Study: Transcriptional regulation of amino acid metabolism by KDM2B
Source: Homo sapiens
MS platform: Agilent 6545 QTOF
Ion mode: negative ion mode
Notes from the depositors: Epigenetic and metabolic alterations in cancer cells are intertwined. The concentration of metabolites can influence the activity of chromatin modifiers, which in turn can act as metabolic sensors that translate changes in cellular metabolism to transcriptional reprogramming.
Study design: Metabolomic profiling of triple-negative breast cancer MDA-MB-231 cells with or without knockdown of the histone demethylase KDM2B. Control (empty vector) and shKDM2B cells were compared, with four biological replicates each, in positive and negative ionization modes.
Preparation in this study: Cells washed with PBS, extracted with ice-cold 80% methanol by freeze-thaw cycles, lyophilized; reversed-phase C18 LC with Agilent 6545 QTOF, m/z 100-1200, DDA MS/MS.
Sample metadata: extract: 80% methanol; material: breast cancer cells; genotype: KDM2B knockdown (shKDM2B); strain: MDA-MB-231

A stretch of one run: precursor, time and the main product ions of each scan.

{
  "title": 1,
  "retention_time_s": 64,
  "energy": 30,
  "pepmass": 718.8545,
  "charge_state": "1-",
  "moz": [595.869, 514.832, 446.848, 378.855, 355.093, 310.930, 294.953, 248.962, 242.944, 234.944, 227.968, 226.965, 180.974, 174.955, 159.979, 158.978, 142.996, 112.985, 75.007],
  "rel": [3, 17, 100, 38, 3, 8, 4, 3, 51, 3, 3, 25, 3, 47, 3, 21, 6, 57, 5]
}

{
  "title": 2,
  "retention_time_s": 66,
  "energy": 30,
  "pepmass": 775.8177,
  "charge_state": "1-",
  "moz": [650.676, 624.717, 588.718, 566.728, 544.763, 526.735, 463.442, 458.747, 442.756, 232.780, 178.137, 147.902, 112.984, 104.953, 102.955, 96.968, 94.924, 92.927, 78.957, 71.087, 60.944],
  "rel": [8, 6, 8, 7, 10, 6, 4, 5, 5, 4, 4, 4, 22, 9, 32, 39, 67, 100, 23, 4, 4]
}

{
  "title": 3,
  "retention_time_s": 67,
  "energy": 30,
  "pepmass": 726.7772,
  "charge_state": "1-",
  "moz": [650.692, 544.775, 526.758, 518.754, 516.710, 514.710, 500.736, 460.795, 458.747, 434.771, 154.927, 150.886, 102.955, 96.920, 94.924, 92.927, 78.957],
  "rel": [7, 3, 2, 2, 5, 2, 2, 4, 3, 2, 2, 2, 3, 10, 60, 100, 4]
}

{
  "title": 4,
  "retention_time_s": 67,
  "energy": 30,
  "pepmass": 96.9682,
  "moz": [96.968, 78.957],
  "rel": [19, 100]
}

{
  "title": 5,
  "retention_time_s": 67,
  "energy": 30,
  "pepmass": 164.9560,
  "moz": [96.968, 78.957],
  "rel": [100, 13]
}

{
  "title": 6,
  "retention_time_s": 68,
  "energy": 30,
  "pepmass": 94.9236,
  "moz": [94.924, 72.147, 64.657],
  "rel": [100, 2, 1]
}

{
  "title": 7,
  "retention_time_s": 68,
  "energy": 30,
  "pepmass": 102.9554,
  "moz": [97.715, 84.135, 74.961, 74.121, 72.514, 70.733, 69.937, 69.093, 57.093, 56.770],
  "rel": [18, 18, 29, 18, 16, 18, 100, 15, 17, 18]
}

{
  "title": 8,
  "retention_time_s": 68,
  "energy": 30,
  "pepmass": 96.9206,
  "moz": [78.957],
  "rel": [100]
}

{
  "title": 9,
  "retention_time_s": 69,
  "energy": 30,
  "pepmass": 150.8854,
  "moz": [92.927],
  "rel": [100]
}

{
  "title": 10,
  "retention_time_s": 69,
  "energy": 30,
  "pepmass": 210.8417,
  "moz": [152.882, 94.924, 92.927],
  "rel": [3, 100, 99]
}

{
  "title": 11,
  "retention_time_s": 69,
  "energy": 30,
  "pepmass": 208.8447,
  "moz": [150.885, 92.927],
  "rel": [2, 100]
}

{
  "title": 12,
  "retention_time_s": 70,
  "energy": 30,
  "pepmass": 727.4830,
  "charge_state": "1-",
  "moz": [666.547, 574.667, 552.626, 550.635, 548.643, 516.710, 514.710, 494.680, 492.683, 490.687, 458.747, 456.750, 436.721, 434.717, 432.724, 430.724, 376.759, 374.762, 372.768, 326.757, 272.795, 270.798, 268.801, 266.802, 258.112, 212.840, 210.842, 208.844, 152.883, 150.886, 96.921, 94.924, 92.927, 72.960],
  "rel": [3, 4, 3, 4, 5, 6, 4, 6, 13, 10, 3, 3, 5, 13, 16, 5, 3, 6, 4, 3, 3, 6, 16, 7, 2, 3, 6, 5, 10, 8, 7, 59, 100, 2]
}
